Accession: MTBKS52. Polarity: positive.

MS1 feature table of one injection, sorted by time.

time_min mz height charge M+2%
16.20 102.095 1.7e1 - -
16.20 513.505 1.5e1 - -
16.20 702.648 1.4e1 - -
16.20 497.464 1.2e1 - -
16.20 101.013 8.4e0 - -
16.21 534.468 3.6e1 - -
16.21 250.180 1.2e1 - -
16.22 413.248 2.9e1 - -
16.22 586.490 2.5e1 - -
16.22 520.450 2.5e1 - -
16.22 182.190 2.1e1 - -
16.22 215.123 2.0e1 - -
16.22 478.412 1.6e1 - -
16.22 504.417 1.6e1 - -
16.22 821.471 1.1e1 - -
16.23 624.578 4.1e1 - -
16.23 482.445 2.1e1 - -
16.23 226.952 2.1e1 - -
16.24 619.557 2.9e1 - -
16.24 273.158 2.6e1 - -
16.24 570.554 2.3e1 - -
16.24 652.633 2.2e1 - -
16.24 544.453 2.0e1 - -
16.24 738.617 8.1e0 - -
16.24 496.453 3.4e1 - -
16.24 141.004 2.7e1 - -
16.24 453.770 2.1e1 - -
16.24 686.606 1.8e1 - -
16.24 715.150 1.8e1 - -
16.24 680.669 1.7e1 - -
16.24 100.022 1.1e1 - -
16.25 610.585 3.9e1 - -
16.25 593.547 3.7e1 - -
16.25 633.113 3.6e1 - -
16.25 512.492 3.3e1 - -
16.25 498.479 2.6e1 - -
16.25 704.638 1.7e1 - -
16.25 937.510 1.4e1 - -
16.25 355.267 1.1e1 - -
16.26 674.601 3.5e1 - -
16.26 525.480 2.2e1 - -
16.26 105.960 1.0e1 - -
16.27 520.460 2.4e1 - -
16.27 102.136 2.3e1 - -
16.27 443.314 2.1e1 - -
16.27 651.638 1.9e1 - -
16.27 419.292 1.8e1 - -
16.27 928.180 1.0e1 - -
16.28 616.542 4.1e1 - -
16.28 658.585 3.0e1 - -
16.28 589.522 2.1e1 - -
16.28 521.444 1.7e1 - -
16.29 536.489 4.4e1 - -
16.29 672.593 2.7e1 1 -
16.29 532.458 2.6e1 - -
16.29 659.598 2.3e1 - -
16.29 549.484 2.2e1 - -
16.29 643.563 1.5e1 - -
16.30 638.618 3.8e1 - -
16.30 565.506 3.4e1 - -
16.30 112.523 1.8e1 - -
16.30 519.441 1.6e1 - -
16.30 497.471 1.4e1 - -
16.30 284.280 1.1e1 - -
16.30 562.496 4.8e1 - -
16.30 628.549 2.8e1 - -
16.30 129.989 1.9e1 - -
16.31 646.587 4.8e1 - -
16.31 182.974 3.4e1 - -
16.31 413.258 3.4e1 - -
16.31 215.127 2.8e1 - -
16.31 623.576 2.7e1 - -
16.31 341.923 2.4e1 - -
16.31 675.474 1.2e1 - -
16.31 359.226 9.1e0 - -
16.32 229.136 2.8e1 - -
16.32 672.608 2.3e1 - -
16.32 250.170 1.0e1 - -
16.33 630.561 4.7e1 - -
16.33 600.512 2.5e1 - -
16.33 182.189 2.1e1 - -
16.33 157.090 6.1e0 - -
16.34 139.994 4.0e1 - -
16.34 534.474 3.3e1 - -
16.34 649.620 2.7e1 - -
16.34 482.431 2.6e1 - -
16.35 184.990 4.3e1 - -
16.35 522.478 4.2e1 - -
16.35 540.514 3.8e1 - -
16.35 524.489 3.6e1 - -
16.35 659.590 2.4e1 - -
16.35 339.325 1.2e1 - -
16.35 496.462 2.6e1 - -
16.35 558.467 1.6e1 - -
16.35 527.486 1.1e1 - -
16.35 655.555 1.0e1 - -
16.36 636.602 5.0e1 - -
16.36 621.576 2.3e1 - -
16.36 471.313 2.1e1 - -
16.36 615.110 1.6e1 - -
